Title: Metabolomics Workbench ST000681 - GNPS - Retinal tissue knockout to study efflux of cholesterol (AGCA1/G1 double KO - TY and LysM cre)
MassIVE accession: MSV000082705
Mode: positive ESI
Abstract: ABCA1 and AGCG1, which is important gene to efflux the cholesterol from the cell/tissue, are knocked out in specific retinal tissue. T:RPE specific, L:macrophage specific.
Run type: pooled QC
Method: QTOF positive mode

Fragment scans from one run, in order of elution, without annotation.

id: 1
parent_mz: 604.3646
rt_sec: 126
mz: [74.0976,119.0868,184.0738,279.2352,455.1370,496.3477,511.1987,524.3719,535.2866,552.2723,552.4219,557.4500,567.2426,575.4548,575.4813,592.3384,592.4655,604.3616]
y: [24,4,6,6,44,8,37,61,4,4,6,15,17,4,4,61,12,100]

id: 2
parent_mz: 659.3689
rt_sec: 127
mz: [129.1019,455.1392,496.3388,506.3618,511.1979,513.1595,524.3717,531.2669,552.4017,557.4605,567.2375,592.3431,592.4557,592.4783,604.3661,659.3655]
y: [39,30,9,3,26,3,42,6,8,9,18,42,3,6,100,10]

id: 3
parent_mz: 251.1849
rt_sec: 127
mz: [55.0628,59.0504,117.0955,121.0243,149.0161,149.0245,149.0563,177.0527,205.8861,251.1878]
y: [8,100,16,38,7,51,9,15,5,91]

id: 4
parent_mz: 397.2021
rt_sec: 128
mz: [119.0860,133.0864,177.1127,195.1226,377.3259,386.4026,394.3544,397.2015]
y: [16,7,7,100,75,21,42,12]

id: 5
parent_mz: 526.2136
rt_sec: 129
mz: [133.0857,177.1121,184.0726,185.0757,186.0775,223.0520,239.1486,321.0264,327.2035,377.0952,421.3529,433.1573,438.3807,453.1218,508.3657,509.1873,509.4045,526.2109]
y: [10,7,56,24,18,7,97,3,7,4,57,25,100,12,4,74,8,5]

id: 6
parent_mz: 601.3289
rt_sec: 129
mz: [71.0614,531.2708,553.2570,601.3267]
y: [4,14,100,12]

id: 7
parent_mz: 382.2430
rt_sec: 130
mz: [59.0511,87.0457,102.1251,115.0731,117.0885,149.0220,149.0374,159.0629,173.1205,203.1248,231.1650,261.1822,279.0926,347.2334,365.2190,366.2249,366.2605,366.3640]
y: [22,13,8,8,11,50,11,12,10,5,16,6,24,7,23,12,100,7]

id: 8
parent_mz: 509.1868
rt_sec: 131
mz: [147.0204,165.0304,241.0631,321.0285,377.0926,428.3763,433.1539,443.3347,489.2173,506.2454,506.3655,509.1886]
y: [8,5,3,44,100,5,46,17,83,16,9,24]

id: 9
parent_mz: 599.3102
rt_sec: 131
mz: [59.0636,119.0872,184.0757,223.0557,231.0732,321.0279,377.0904,433.1540,443.3329,453.1177,489.2166,506.2391,506.3683,509.1881,509.2262,509.3208,509.3770,531.2687]
y: [5,3,4,4,4,41,99,55,15,5,100,24,12,46,16,5,62,4]

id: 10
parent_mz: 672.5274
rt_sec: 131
mz: [89.0604,133.0853,177.1122,221.1370,321.0300,377.0900,415.2509,433.1566,459.2815,489.2153,506.2403,506.3597,509.1926,509.3804,599.3147,599.4633,655.5034,672.5267]
y: [1,7,4,1,3,8,1,4,19,9,2,1,5,4,2,10,2,100]

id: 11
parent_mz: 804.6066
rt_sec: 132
mz: [133.0841,177.1117,459.2778,503.3049,672.5248,716.5533,804.5973]
y: [3,3,6,18,37,100,20]

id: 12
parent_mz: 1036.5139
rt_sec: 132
mz: [459.2820,503.3047,531.2749,548.2980,672.5283,716.5512,804.6027,1036.4995]
y: [5,13,9,5,31,100,26,4]

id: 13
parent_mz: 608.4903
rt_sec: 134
mz: [488.2817,547.3534,589.3280,589.4298]
y: [10,19,100,42]

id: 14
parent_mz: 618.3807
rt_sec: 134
mz: [88.1132,337.2346,339.2480,488.2854,547.3578,557.4341,573.4572,589.3257,589.4302,608.3618,608.4005,618.3803]
y: [9,4,6,9,15,3,3,100,30,3,6,29]

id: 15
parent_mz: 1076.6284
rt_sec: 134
mz: [415.2538,487.2802,546.3534,589.3255,617.4743,618.4763,628.3533,628.4988,1076.6179]
y: [25,4,78,3,20,16,3,100,29]

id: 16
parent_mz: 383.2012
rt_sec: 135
mz: [119.0852,147.1162,301.1380,301.2123,313.2088,331.2154,355.2188,355.2822,373.2240,383.1972]
y: [7,4,5,4,23,18,4,100,7,83]

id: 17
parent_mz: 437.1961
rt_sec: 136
mz: [149.0230,167.0327,295.1923,301.1433,301.2115,313.2047,331.2159,336.2146,355.2154,355.2811,373.2169,373.2380,377.1984,383.1990,383.3264,391.2843,391.3546,437.1964]
y: [73,12,11,6,6,50,26,5,11,61,8,5,21,100,24,24,19,20]

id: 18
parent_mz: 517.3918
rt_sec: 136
mz: [149.0232,237.1496,297.0686,313.2047,331.2184,355.2182,355.2797,373.2229,373.2668,377.1956,377.2199,383.1986,383.3311,391.2855,391.3510,395.2079,437.1935,437.3008]
y: [29,16,8,80,54,9,71,16,12,26,9,100,16,18,27,16,68,14]

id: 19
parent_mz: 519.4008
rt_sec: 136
mz: [149.0217,159.0642,313.2029,331.2182,355.2824,377.1972,382.3062,383.1977,383.3317,391.2805,391.3542,395.2075,405.1272,437.1953,461.1877,475.3679,517.3828,519.3937]
y: [9,11,34,28,41,23,16,71,13,16,14,10,11,42,12,10,100,73]

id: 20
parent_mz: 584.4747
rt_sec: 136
mz: [89.0605,124.9996,133.0852,177.1110,184.0732,341.3058,371.2273,447.2856,506.3635,524.3715,525.3735,526.3793,567.4489,584.4735]
y: [3,6,9,5,60,8,32,3,18,28,4,21,5,100]

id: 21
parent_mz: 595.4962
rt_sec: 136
mz: [133.0853,177.1121,184.0728,371.2291,506.3641,524.3721,525.3768,526.3768,559.4697,567.4526,577.4849,584.4749]
y: [4,5,6,34,6,11,5,27,5,5,11,100]

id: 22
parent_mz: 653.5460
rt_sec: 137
mz: [59.0623,337.2382,371.2311,506.3687,524.3708,525.3770,526.3797,552.4354,559.4728,567.4424,577.4813,584.4709,595.4410,595.4895,615.4595,653.5460]
y: [7,6,12,4,5,3,12,4,7,4,10,55,4,8,100,22]

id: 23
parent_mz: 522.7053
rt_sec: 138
mz: [184.0745,220.1294,235.1474,274.2764,283.1784,294.1988,311.2568,331.1427,341.3063,465.3977,482.3267,482.3660,482.3962]
y: [6,4,6,5,7,3,23,9,100,4,25,5,3]

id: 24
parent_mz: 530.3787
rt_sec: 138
mz: [184.0742,185.0771,186.0782,341.3030,471.3079,482.3313,509.3709,527.3823,530.3806]
y: [9,6,6,9,22,4,6,100,70]

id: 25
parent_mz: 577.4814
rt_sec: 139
mz: [146.9818,341.3065,487.2807,546.3562,577.4881]
y: [4,14,100,43,4]

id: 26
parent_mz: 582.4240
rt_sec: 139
mz: [184.0728,487.2820,506.3612,524.3709,546.3547,582.4262]
y: [11,9,7,100,5,15]

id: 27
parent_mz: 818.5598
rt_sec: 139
mz: [506.2965,506.3575,524.3752,562.3248,622.3401,633.4597,818.5619]
y: [6,3,40,7,57,100,74]

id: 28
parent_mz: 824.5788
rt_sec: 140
mz: [465.2381,487.2821,506.2999,524.3727,546.3510,562.3221,568.3365,622.3409,633.4547,818.5600,824.5688]
y: [4,3,4,24,30,6,3,30,76,100,43]

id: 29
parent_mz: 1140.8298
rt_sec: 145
mz: [487.2802,546.3538,547.3586,550.3873,1140.8447]
y: [4,100,4,12,88]

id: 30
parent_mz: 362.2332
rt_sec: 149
mz: [283.2599,300.2911,321.2120,339.2228,357.2332,362.2368]
y: [4,50,25,100,9,6]

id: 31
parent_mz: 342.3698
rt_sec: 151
mz: [152.0634,174.9906,301.1422,310.2252,310.2395,327.0796,327.2276,342.3731]
y: [3,4,29,3,4,10,90,100]

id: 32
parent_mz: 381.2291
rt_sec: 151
mz: [149.0216,251.0481,301.1421,321.2122,327.0847,327.2271,339.2212,342.3724,357.2360,381.2339]
y: [3,4,19,24,8,40,93,100,8,6]

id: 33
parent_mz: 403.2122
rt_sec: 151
mz: [301.1443,321.2114,327.0831,327.2298,339.1830,339.2210,340.2292,342.3733,357.2335,380.2720,381.2329,381.2990,403.2152]
y: [11,20,3,21,6,100,4,48,8,5,6,5,19]

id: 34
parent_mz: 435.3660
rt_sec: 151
mz: [239.1490,301.1360,321.2137,327.2272,339.2233,340.2165,342.3745,353.2366,357.2273,362.2408,379.2556,381.2351,381.2873,403.2179,403.2849,403.3188,403.3623,435.3716]
y: [7,8,19,32,100,8,48,10,8,8,6,11,6,41,7,6,9,4]

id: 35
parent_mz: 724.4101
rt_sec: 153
mz: [88.1130,659.2861,695.3615,724.4116]
y: [20,7,82,100]

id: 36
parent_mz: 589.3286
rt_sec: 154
mz: [59.0626,457.3516,553.2565,589.3291]
y: [29,68,68,100]

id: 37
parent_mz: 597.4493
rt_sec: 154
mz: [457.3461,553.2559,589.3287,589.4388,597.4517]
y: [41,48,100,6,45]

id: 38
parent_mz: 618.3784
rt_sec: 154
mz: [88.1121,279.2314,297.2449,315.2523,338.2375,391.3534,405.3745,435.3439,457.3499,553.2542,559.4739,577.4816,579.5012,589.3259,595.4911,597.4507,612.5194,618.3770]
y: [16,33,10,12,6,12,15,20,14,27,51,100,5,54,74,45,25,38]

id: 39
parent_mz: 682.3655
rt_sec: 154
mz: [553.2597,559.4691,577.4838,589.3308,595.4933,597.4590,618.3788,618.4779,637.3088,675.2610,682.3629]
y: [3,8,15,10,11,6,8,95,7,100,65]

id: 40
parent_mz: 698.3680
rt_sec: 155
mz: [526.1819,577.4857,581.2429,582.2454,618.4778,637.3075,638.3102,675.2582,682.3601,698.3701]
y: [4,3,8,22,17,13,100,19,20,14]

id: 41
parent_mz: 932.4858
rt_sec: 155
mz: [581.2411,582.2457,637.3038,638.3057,654.3300,675.2664,710.3994,738.4163,932.4840]
y: [15,10,100,28,44,3,8,53,9]

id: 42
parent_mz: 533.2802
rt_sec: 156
mz: [119.0846,120.0893,133.0650,263.1274,307.1187,397.2004,411.1794,413.3256,531.2752,533.2819]
y: [22,5,7,10,4,8,7,12,100,17]

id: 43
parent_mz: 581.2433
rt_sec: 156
mz: [263.1274,337.0230,393.0869,397.2025,411.1802,413.3249,469.1211,525.1810,531.2740,533.2839,581.2438]
y: [3,9,6,4,3,6,4,16,52,15,100]

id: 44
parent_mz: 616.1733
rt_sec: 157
mz: [337.0251,393.0879,469.1218,525.1794,531.2758,533.2858,581.2443,616.1772]
y: [9,6,4,20,12,5,100,28]

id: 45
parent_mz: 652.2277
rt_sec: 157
mz: [337.0287,393.0898,453.3581,469.1173,525.1841,531.2691,531.2936,533.2936,557.1664,581.2479,581.5044,616.1830,616.3589,616.4312,616.4641,635.2919]
y: [6,5,6,7,21,11,4,3,10,100,4,69,3,8,29,26]

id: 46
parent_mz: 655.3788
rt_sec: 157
mz: [337.0235,393.0867,394.0903,470.1220,525.1812,526.1843,581.2432,582.2460,637.3077,638.3091,639.3304,639.9643]
y: [4,4,4,3,8,17,19,56,11,100,5,4]

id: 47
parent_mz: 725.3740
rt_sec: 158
mz: [88.1128,89.1160,337.0246,338.0284,393.0893,394.0886,469.1192,470.1207,525.1834,526.1865,581.2447,582.2484,637.3054,638.3120]
y: [31,6,9,5,9,8,4,6,16,38,25,100,7,67]

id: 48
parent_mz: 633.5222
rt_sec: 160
mz: [119.0849,133.0633,263.1267,307.1174,397.2019,411.1803,531.2738,548.3057]
y: [4,3,12,4,12,5,100,4]

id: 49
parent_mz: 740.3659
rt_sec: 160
mz: [102.1289,263.1275,397.2003,411.1801,531.2724,548.2961,633.3453,633.3941,633.4544,633.5112,639.3085]
y: [6,7,9,4,100,5,3,4,28,15,7]

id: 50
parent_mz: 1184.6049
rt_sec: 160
mz: [397.2003,531.2742,532.2792,548.2988,637.3039,654.3311,740.4084,1184.6038]
y: [6,100,3,10,12,5,10,51]

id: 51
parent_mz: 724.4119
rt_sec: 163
mz: [88.1130,695.3607,724.4119]
y: [19,88,100]

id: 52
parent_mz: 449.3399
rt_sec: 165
mz: [59.0626,274.9771,292.9818,298.2785,301.1453,341.0913,358.2990,358.3686,380.2257,383.2193,383.3382,405.3102,405.3711,415.2170,415.2365,415.2823,415.3280,449.3464]
y: [72,11,9,8,88,18,57,54,8,8,100,15,29,17,15,15,24,49]

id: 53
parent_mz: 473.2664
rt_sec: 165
mz: [59.0624,233.1741,301.1401,327.2225,345.2337,358.2955,358.3689,383.3284,405.3519,405.3733,415.2172,435.3831,449.3614,453.3055,470.2326,470.3361,470.3932,473.2676]
y: [93,19,65,42,44,48,42,100,30,29,26,21,99,45,19,92,32,96]

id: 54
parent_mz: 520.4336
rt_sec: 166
mz: [184.0752,239.1621,240.1663,251.2009,301.1409,358.2961,358.3649,383.3330,405.3654,417.3683,449.3341,449.3605,453.3046,467.3987,470.3361,473.2696,473.3593,503.4104]
y: [15,29,15,27,37,16,16,44,15,18,23,32,26,15,43,69,76,100]

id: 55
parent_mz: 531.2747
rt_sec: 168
mz: [119.0857,133.0647,149.0229,167.0324,235.1488,243.1035,263.1282,307.1189,366.2644,391.2874,397.2005,411.1808,531.2753]
y: [67,15,16,3,3,2,10,4,3,5,11,7,100]

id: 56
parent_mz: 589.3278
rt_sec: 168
mz: [59.0629,419.1841,531.2719,538.3882,553.2580,589.3285]
y: [43,4,20,34,97,100]

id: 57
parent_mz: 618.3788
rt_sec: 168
mz: [88.1127,531.2766,538.3868,553.2554,589.3293,618.3766]
y: [11,13,19,60,100,15]

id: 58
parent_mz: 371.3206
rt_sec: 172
mz: [59.0636,88.1154,101.0251,210.1289,227.0769,251.0409,281.2444,341.0867,341.1197,341.1523,341.2410]
y: [100,4,4,5,6,7,5,15,5,16,7]

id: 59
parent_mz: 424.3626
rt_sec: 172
mz: [67.0581,101.0581,133.0862,149.0202,152.0603,177.1146,239.1505,285.0128,299.2557,340.0140,341.0979,341.1823,341.2298,341.2592,371.1602,371.2029,371.3085,407.3300]
y: [8,27,36,8,33,24,37,8,20,8,21,13,11,21,13,100,22,28]

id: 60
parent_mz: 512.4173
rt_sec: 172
mz: [133.0849,177.1165,184.0725,283.1750,341.0984,355.3351,413.2549,419.3495,424.2766,424.2983,424.3751,443.3801,443.3985,454.3098,461.3964,478.3381,496.3399,496.4193]
y: [16,10,30,18,10,8,8,11,11,10,9,9,9,30,12,21,100,37]

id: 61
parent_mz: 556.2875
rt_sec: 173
mz: [131.0845,159.0793,175.0154,231.0790,253.1199,327.2023,371.2391,373.1025,443.3906,454.2951,483.1897,496.3387,497.4010,512.3095,512.3384,512.4167,514.4188,539.2557]
y: [4,41,5,9,5,5,4,7,4,5,10,15,4,3,7,8,10,100]

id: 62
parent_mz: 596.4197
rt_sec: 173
mz: [159.0802,175.0159,231.0761,373.1033,403.3528,454.2990,483.1984,496.3232,496.3497,512.4113,514.4100,539.2558,543.4698,556.2792,556.3664,556.4448,561.4880,596.4133]
y: [25,6,6,8,8,5,10,5,5,5,8,100,4,12,7,11,16,12]

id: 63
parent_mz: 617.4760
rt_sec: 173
mz: [279.2315,297.2432,315.2534,337.2373,391.3650,403.3557,405.3740,539.2578,543.4744,556.2943,556.4418,559.4779,561.4880,577.4864,595.4911,596.4243,612.5078,617.4741]
y: [14,7,6,4,3,4,8,32,4,3,3,7,9,22,17,4,4,100]

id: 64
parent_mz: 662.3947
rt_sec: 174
mz: [526.1888,539.2623,577.4888,581.2452,582.2469,595.4998,617.4761,638.3126,655.3462,655.4232,655.4495,655.5657,662.4017]
y: [3,10,7,4,19,5,55,52,14,5,4,100,16]

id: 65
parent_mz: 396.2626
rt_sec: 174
mz: [59.0595,87.0415,101.0565,115.0757,118.1190,130.9366,159.1026,187.0035,243.0699,281.2508,299.1127,299.1566,299.2415,299.2527,299.2665,313.2159,331.2098,396.2627]
y: [37,17,21,20,17,69,27,23,27,19,17,13,22,26,17,18,18,100]

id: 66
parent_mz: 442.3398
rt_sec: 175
mz: [59.0502,135.0800,175.1296,233.1691,291.2233,299.2623,395.2693,396.2139,396.2505,396.2689,412.2925,415.2071,415.2232,425.3077,432.2350,432.2940,432.3568,442.3443]
y: [27,27,18,21,28,32,75,26,34,43,72,43,50,67,21,21,24,100]

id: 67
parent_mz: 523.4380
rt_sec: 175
mz: [377.3439,396.2560,415.2054,417.3587,425.1888,425.3003,425.3165,425.3398,442.3274,442.3513,453.2965,453.3307,463.3140,470.3290,478.3954,505.4185,506.4230,523.4423]
y: [34,32,72,22,36,28,28,27,32,31,31,28,22,85,100,32,34,52]

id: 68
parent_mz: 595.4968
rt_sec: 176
mz: [279.1573,301.1393,433.1503,470.3486,523.3160,523.3345,557.4562,560.4789,561.4940,575.4025,575.4598,577.4915,578.4887,579.2938,579.3158,579.4800,579.5125,579.5402]
y: [6,100,9,5,6,5,11,6,8,4,20,6,9,5,6,12,5,5]

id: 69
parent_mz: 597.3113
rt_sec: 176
mz: [59.0621,299.2595,301.1398,317.2696,433.1574,523.3494,557.4539,560.4774,561.4816,562.4930,575.4706,578.4831,579.2930,579.4908,595.3511,595.4304,595.4952,597.3066]
y: [23,11,50,6,7,8,11,12,7,13,13,9,7,24,7,10,9,100]

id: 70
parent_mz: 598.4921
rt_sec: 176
mz: [59.0619,263.2381,299.2583,301.1405,317.2683,433.1562,455.1303,523.3258,557.4526,560.4772,561.4755,562.4952,575.3265,575.4645,577.4917,579.5035,595.4031,595.5109]
y: [34,19,56,100,35,24,20,31,22,26,39,51,20,58,17,54,22,25]

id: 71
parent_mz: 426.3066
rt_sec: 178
mz: [101.0593,149.0237,217.1398,233.1774,301.1398,302.1476,357.2229,357.2974,367.2679,384.2410,384.2982,384.3128,384.3425,391.3533,409.2668,409.2811,409.2995]
y: [9,7,4,5,100,4,4,5,33,3,6,6,17,5,5,3,4]

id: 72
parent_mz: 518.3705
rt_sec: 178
mz: [159.0632,175.1295,301.1417,309.1940,357.1768,357.1981,367.2791,381.2994,384.2719,384.2978,384.3333,409.2829,409.3649,426.2730,426.3105,441.3140,501.3374,518.3747]
y: [63,5,100,5,5,5,28,43,6,6,22,16,5,14,21,16,6,18]

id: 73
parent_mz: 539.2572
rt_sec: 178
mz: [159.0656,301.1410,302.1539,367.2676,381.2972,381.3191,384.2053,384.2751,384.2976,384.3293,409.2762,426.2975,426.3169,441.3238,501.3777,518.3812,518.4089,522.4221]
y: [85,100,9,26,69,8,7,8,10,22,9,9,9,13,14,46,18,8]

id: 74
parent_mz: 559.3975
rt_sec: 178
mz: [59.0619,223.0624,225.0430,285.0088,299.0632,301.1451,355.0711,371.1009,381.3029,397.2002,420.1906,531.2759,537.4426,554.1792,554.2610,554.4626]
y: [5,10,4,7,8,4,24,36,5,4,3,36,4,4,100,10]
